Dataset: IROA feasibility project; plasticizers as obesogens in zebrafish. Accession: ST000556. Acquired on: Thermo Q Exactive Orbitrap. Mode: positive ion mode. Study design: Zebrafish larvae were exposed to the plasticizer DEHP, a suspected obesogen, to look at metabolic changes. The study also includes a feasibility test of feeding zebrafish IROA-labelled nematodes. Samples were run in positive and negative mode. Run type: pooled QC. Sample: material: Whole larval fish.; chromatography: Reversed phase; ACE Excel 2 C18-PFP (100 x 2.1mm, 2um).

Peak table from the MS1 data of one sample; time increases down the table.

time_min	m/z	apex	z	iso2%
2.18	141.077	1.9e5	-	-
2.18	319.010	1.7e5	-	-
2.18	287.009	1.1e5	-	-
2.18	228.079	4.7e4	-	-
2.19	163.026	9.8e4	-	-
2.19	151.508	4.2e4	-	-
2.19	300.009	2.8e5	-	-
2.19	135.030	2.1e5	-	-
2.19	134.533	1.5e5	-	-
2.19	109.032	1.2e5	-	-
2.19	75.026	4.7e4	-	-
2.19	291.000	2.0e5	-	-
2.19	373.028	1.8e5	-	-
2.19	88.026	1.2e5	-	-
2.20	331.033	2.7e5	-	-
2.20	189.019	2.0e5	-	-
2.20	103.021	2.7e5	-	-
2.20	313.061	6.7e4	-	-
2.20	176.065	5.8e4	-	-
2.20	289.051	2.8e5	-	-
2.20	119.016	2.7e5	-	-
2.20	99.995	1.5e5	-	-
2.20	90.977	1.3e5	-	-
2.20	131.016	1.1e5	-	-
2.21	381.011	2.1e5	-	-
2.21	107.003	1.5e5	-	-
2.21	144.519	1.4e5	-	-
2.21	146.016	1.3e5	-	-
2.21	96.006	2.1e5	-	-
2.21	205.037	1.9e5	-	-
2.21	107.062	1.4e5	-	-
2.21	152.004	2.5e5	-	-
2.21	154.084	1.4e5	-	-
2.21	149.009	1.3e5	-	-
2.21	267.056	1.1e5	-	-
2.21	102.512	1.1e5	-	-
2.21	172.036	6.1e4	-	-
2.21	168.105	5.9e4	-	-
2.21	299.993	4.7e4	-	-
2.22	303.002	1.2e5	-	-
2.22	84.064	1.1e5	-	-
2.22	333.031	5.0e4	-	-
2.22	294.004	4.6e4	-	-
2.22	405.073	2.0e5	-	-
2.22	150.508	1.8e5	-	-
2.22	162.534	1.3e5	-	-
2.22	162.990	8.9e4	-	-
2.22	271.040	5.2e4	-	-
2.22	290.005	2.0e5	-	-
2.22	297.011	1.8e5	-	-
2.22	91.027	1.8e5	-	-
2.22	288.008	1.1e5	-	-
2.23	283.034	2.8e5	-	-
2.23	87.100	7.5e4	-	-
2.23	184.974	7.4e4	-	-
2.23	192.023	7.2e4	-	-
2.23	193.010	1.6e5	-	-
2.23	208.995	9.4e4	-	-
2.23	100.009	8.2e4	-	-
2.23	221.964	7.8e4	-	-
2.24	112.516	1.9e5	-	-
2.24	216.985	1.6e5	-	-
2.24	189.036	1.0e5	-	-
2.24	109.500	9.2e4	-	-
2.24	220.977	6.1e4	-	-
2.24	210.061	3.5e4	-	-
2.24	90.006	3.2e5	-	-
2.24	120.522	8.3e4	-	-
2.24	224.972	8.2e4	-	-
2.24	293.064	6.8e4	-	-
2.24	151.026	6.4e4	-	-
2.24	176.998	5.6e4	-	-
2.25	226.001	1.4e5	-	-
2.25	202.985	1.2e5	-	-
2.25	250.988	9.5e4	-	-
2.25	185.022	7.1e4	-	-
2.25	131.032	7.0e4	-	-
2.25	165.016	5.5e4	-	-
2.25	141.072	5.1e4	-	-
2.25	125.014	4.2e4	-	-
2.25	210.992	4.1e4	-	-
2.25	225.010	7.6e4	-	-
2.25	118.506	6.9e4	-	-
2.25	227.996	4.9e4	-	-
2.25	239.017	3.7e4	-	-
2.25	108.016	2.8e5	-	-
2.25	105.151	6.3e4	-	-
2.25	267.031	4.9e4	-	-
2.25	104.034	3.4e4	-	-
2.26	122.529	7.3e4	-	-
2.26	99.513	7.0e4	-	-
2.26	213.016	4.5e4	-	-
2.26	84.081	9.5e4	-	-
2.26	138.995	9.3e4	-	-
2.26	79.520	7.9e4	-	-
2.26	258.971	5.5e4	-	-
2.26	114.055	4.1e4	-	-
2.26	205.991	3.5e4	-	-
2.26	97.991	5.2e4	-	-
2.26	123.025	3.2e4	-	-
2.27	97.968	4.1e4	-	-
2.27	90.006	1.3e5	-	-
2.27	212.943	3.3e4	-	-
2.28	215.016	4.0e4	-	-
2.29	81.014	5.6e4	-	-
2.29	138.058	6.9e4	-	-
2.30	101.034	3.3e4	-	-
2.31	145.513	3.4e4	-	-
2.31	82.022	3.2e4	-	-
2.31	90.548	4.4e4	-	-
2.32	82.537	7.3e4	-	-
2.32	83.022	2.9e5	-	-
2.34	98.512	3.6e4	-	-
2.35	90.502	4.2e4	-	-
2.36	79.520	1.0e5	-	-
2.37	122.019	2.3e5	-	-
2.37	120.077	4.2e4	-	-
2.38	98.984	2.9e5	-	-
2.39	126.027	4.4e4	-	-
2.40	90.504	3.9e4	-	-
2.41	101.034	3.3e4	-	-
2.44	102.536	3.9e4	-	-
2.46	90.548	4.2e4	-	-
2.46	193.989	4.7e4	-	-
2.48	148.039	5.8e4	-	-
2.48	164.147	1.2e5	1	-
2.49	95.153	1.5e5	-	-
2.49	90.550	3.3e4	-	-
2.49	140.152	1.9e5	-	-
2.49	82.026	9.7e4	-	-
2.49	143.162	9.0e4	-	-
2.49	114.971	4.9e4	-	-
2.50	81.014	6.1e4	-	-
2.51	79.520	9.6e4	-	-
2.51	110.009	2.1e5	-	-
2.51	126.990	1.2e5	-	-
2.51	88.076	1.0e5	-	-
2.51	97.029	6.4e4	-	-
2.51	106.992	5.9e4	-	-
2.51	145.954	4.8e4	-	-
2.51	274.122	4.2e4	-	-
2.51	118.984	3.5e4	-	-
2.52	149.023	5.7e4	-	-
2.52	84.064	4.2e4	-	-
2.52	144.992	9.5e4	-	-
2.52	90.110	7.7e4	-	-
2.52	129.979	7.3e4	-	-
2.52	169.976	7.0e4	-	-
2.52	222.074	5.0e4	-	-
2.52	154.941	4.8e4	-	-
2.52	112.006	3.2e4	-	-
2.53	160.104	3.0e5	-	-
2.53	139.119	1.7e5	-	-
2.53	154.083	9.8e4	-	-
2.53	136.115	6.5e4	-	-
2.53	133.099	4.9e4	-	-
2.53	108.536	4.1e4	-	-
2.53	142.989	3.7e4	-	-
2.53	100.932	3.5e4	-	-
2.54	134.106	5.7e4	-	-
2.54	154.967	4.2e4	-	-
2.54	139.964	1.5e5	-	-
2.54	130.008	1.5e5	-	-
2.54	97.534	4.3e4	-	-
2.56	90.548	3.7e4	-	-
2.58	90.504	4.0e4	-	-
2.59	79.520	1.1e5	-	-
2.63	148.019	7.6e4	-	-
2.67	87.026	6.7e4	-	-
2.70	172.977	5.3e4	-	-
2.71	102.535	3.4e4	-	-
2.75	120.024	1.7e5	-	-
2.76	97.534	4.3e4	-	-
2.80	87.026	5.0e4	-	-
2.87	121.040	3.3e4	-	-
2.87	106.539	3.2e4	-	-
2.88	139.050	1.3e5	-	-
2.90	127.072	4.3e4	-	-
2.92	90.976	9.2e4	-	-
2.93	90.504	3.5e4	-	-
2.96	79.520	8.4e4	-	-
2.97	102.034	3.3e5	-	-
3.06	102.535	3.4e4	-	-
3.09	102.535	3.2e4	-	-
3.14	126.027	4.8e4	-	-
3.16	279.147	4.2e4	-	-
3.19	226.974	3.6e4	-	-
3.21	90.976	8.9e4	-	-
3.22	81.014	5.6e4	-	-
3.36	102.535	3.3e4	-	-
3.37	125.069	6.6e4	-	-
3.38	210.083	2.4e5	1	-
3.38	123.044	1.0e5	1	-
3.38	187.098	2.2e5	-	-
3.38	129.064	1.3e5	-	-
3.38	204.063	1.1e5	1	-
3.38	119.049	3.2e4	-	-
3.38	147.044	3.2e4	-	-
3.39	153.064	6.0e4	-	-
3.40	272.053	7.2e4	-	-
3.40	184.086	4.4e4	-	-
3.40	102.034	3.3e5	-	-
3.47	127.989	5.7e4	-	-
3.54	88.525	1.1e5	-	-
3.55	102.518	4.7e4	-	-
3.67	90.504	3.4e4	-	-
3.72	130.034	7.7e4	-	-
3.72	141.542	4.6e4	-	-
3.72	166.047	1.6e5	1	-
3.74	167.977	9.9e4	-	-
3.92	90.976	9.5e4	-	-
4.06	102.535	3.4e4	-	-
4.09	160.973	4.9e4	-	-
4.12	102.535	3.3e4	-	-
4.14	99.044	6.4e4	-	-
4.14	139.037	4.5e4	-	-
4.15	90.548	3.4e4	-	-
4.18	173.078	1.3e5	1	-
4.18	141.978	1.2e5	-	-
4.20	151.096	4.9e4	-	-
4.25	90.020	7.6e4	-	-
4.26	88.076	9.3e4	-	-
4.30	90.976	9.4e4	-	-
4.32	187.986	1.0e5	-	-
4.34	152.997	3.2e4	-	-
4.35	137.987	1.1e5	-	-
4.36	216.066	7.6e4	-	-
4.52	126.998	5.6e4	-	-
4.58	88.076	9.1e4	-	-
4.61	143.054	4.0e4	-	-
4.63	140.982	7.5e4	-	-
4.63	79.520	9.9e4	-	-
4.63	102.535	4.3e4	-	-
4.63	93.015	3.8e4	-	-
4.64	97.008	4.6e4	-	-
4.64	90.548	3.3e4	-	-
4.65	145.000	5.1e4	-	-
4.65	134.986	3.6e4	-	-
4.72	81.014	4.8e4	-	-
4.73	146.029	5.5e4	-	-
4.75	88.076	9.4e4	-	-
4.77	99.003	7.8e4	-	-
4.85	138.986	9.7e4	-	-
4.87	147.989	3.9e4	-	-
4.89	125.002	5.8e4	-	-
4.97	200.972	6.9e4	1	-
5.01	116.966	1.5e5	-	-
5.02	151.994	3.6e4	-	-
5.05	130.017	7.2e4	-	-
5.07	161.969	9.3e4	-	-
5.08	120.966	3.5e4	-	-
5.08	140.995	3.6e4	-	-
5.09	81.014	5.3e4	-	-
5.13	118.942	3.8e4	-	-
5.16	186.980	9.5e4	-	-
5.16	120.981	1.7e5	-	-
5.16	166.986	7.5e4	-	-
5.19	102.535	3.3e4	-	-
5.20	190.002	5.5e4	-	-
5.22	90.976	9.1e4	-	-
5.29	129.020	5.7e4	-	-
5.29	105.003	5.5e4	1	-
5.29	157.973	9.2e4	-	-
5.33	162.007	1.0e5	-	-
5.34	121.072	1.2e5	-	-
5.35	148.976	2.9e5	-	-
5.35	92.010	4.0e4	-	-
5.42	163.965	4.1e4	-	-
5.43	252.089	4.1e4	-	-
5.49	90.976	8.9e4	-	-
5.56	165.982	3.3e4	-	-
5.57	79.520	1.0e5	-	-
5.57	104.523	4.2e4	-	-
5.57	93.016	3.2e4	-	-
5.62	82.537	1.1e5	-	-
5.62	104.045	3.5e4	-	-
5.65	180.990	9.4e4	-	-
5.66	223.987	5.2e4	-	-
5.66	184.985	2.4e5	-	-
5.66	176.013	3.5e4	-	-
5.67	150.014	1.4e5	-	-
5.69	81.014	6.2e4	-	-
5.72	90.976	1.1e5	-	-
5.72	79.520	9.2e4	-	-
5.72	195.968	9.1e4	-	-
5.73	353.124	1.3e5	-	-
5.73	227.113	6.8e4	1	-
5.76	151.035	1.7e5	-	-
5.78	126.027	5.4e4	-	-
5.80	83.536	5.8e4	-	-
5.81	82.022	3.8e4	-	-
5.81	126.972	3.2e4	-	-
5.81	158.003	1.9e5	-	-
5.81	90.550	4.7e4	-	-
5.82	211.002	6.7e4	-	-
5.86	104.034	3.8e4	-	-
5.86	134.045	1.4e5	-	-
5.87	90.503	5.2e4	-	-
5.88	129.052	3.7e4	-	-
5.88	83.536	6.1e4	-	-
5.90	79.520	8.6e4	-	-
5.91	83.536	6.7e4	-	-
5.91	83.022	2.0e5	-	-
5.92	82.022	4.6e4	-	-
5.93	90.548	5.5e4	-	-
5.95	83.037	5.2e4	-	-
5.98	90.503	6.0e4	1	-
6.01	83.536	7.2e4	-	-
6.01	70.514	3.6e4	-	-
6.02	224.127	5.3e4	-	-
6.05	202.179	1.3e5	1	-
6.06	77.999	4.4e4	-	-
6.07	83.536	7.7e4	-	-
6.07	164.994	7.0e4	-	-
6.07	88.521	7.0e4	-	-
6.08	83.037	6.1e4	-	-
6.09	157.083	1.7e5	1	-
6.09	118.050	4.4e4	-	-
6.12	172.956	5.2e4	-	-
6.13	83.022	1.1e5	-	-
6.13	83.536	8.0e4	-	-
6.14	70.514	3.6e4	-	-
6.16	90.521	6.9e4	-	-
6.16	302.115	8.4e4	1	-
6.17	90.976	9.7e4	-	-
6.17	100.039	3.2e4	-	-
6.19	116.070	7.5e4	-	-
6.23	92.522	2.8e5	-	-
6.23	122.547	3.8e4	-	-
6.24	85.076	6.7e4	-	-
6.24	90.548	6.7e4	-	-
6.24	83.037	6.4e4	-	-
6.24	87.004	4.3e4	-	-
6.24	79.520	9.6e4	-	-
6.25	162.002	5.8e4	-	-
6.25	184.485	3.4e4	-	-
6.25	85.076	9.8e4	-	-
6.25	103.131	4.7e4	-	-
6.26	99.556	3.2e4	-	-
6.26	87.004	4.7e4	-	-
6.26	163.997	4.2e4	-	-
6.27	194.088	3.1e5	-	-
6.27	131.081	2.9e5	-	-
6.27	345.158	2.5e5	1	-
6.27	367.139	2.4e5	1	-
6.27	241.129	1.9e5	1	-
6.27	173.084	1.0e5	-	-
6.27	256.058	9.6e4	-	-
6.27	103.050	6.5e4	-	-
6.27	111.541	6.1e4	-	-
6.27	156.138	5.5e4	-	-
6.27	133.097	4.5e4	-	-
6.27	88.039	4.1e4	-	-
6.27	107.049	4.1e4	-	-
6.27	250.038	3.8e4	-	-
6.27	110.522	3.6e4	-	-
6.27	155.079	3.2e5	1	-
6.27	125.097	3.0e5	-	-
6.27	109.074	3.0e5	-	-
6.27	137.069	2.0e5	-	-
6.27	173.103	1.5e5	-	-
6.27	149.059	1.4e5	-	-
6.27	188.068	1.2e5	1	-
6.27	129.066	1.1e5	-	-
6.27	177.957	9.4e4	-	-
6.27	170.100	9.2e4	-	-
6.27	113.069	9.0e4	-	-
6.27	103.054	8.3e4	-	-
6.27	161.003	7.7e4	-	-
6.27	76.039	5.3e4	-	-
6.27	97.074	5.3e4	-	-
6.27	75.055	5.2e4	-	-
6.27	99.505	3.7e4	-	-
6.27	143.040	1.4e5	-	-
6.27	131.049	1.1e5	-	-
6.27	77.999	7.0e4	-	-
6.27	84.081	6.9e4	-	-
6.27	97.991	6.8e4	-	-
6.28	83.536	8.3e4	-	-
6.28	108.518	6.5e4	-	-
6.28	108.536	5.9e4	-	-
6.28	100.529	5.3e4	-	-
6.28	216.070	3.8e4	-	-
6.28	202.179	7.1e4	-	-
6.29	99.526	3.5e4	-	-
6.29	102.055	7.8e4	-	-
6.29	81.014	6.1e4	-	-
6.30	113.963	3.1e5	-	-
6.31	88.521	6.1e4	-	-
6.32	131.974	6.8e4	-	-
6.32	173.078	4.4e4	-	-
6.32	70.514	4.1e4	-	-
6.35	90.521	7.7e4	-	-
6.38	90.521	8.3e4	-	-
6.38	255.071	7.4e4	-	-
6.38	133.032	6.1e4	-	-
6.38	126.027	3.6e4	-	-
6.39	83.037	7.1e4	-	-
6.40	83.022	5.1e4	-	-
6.42	190.993	7.0e4	-	-
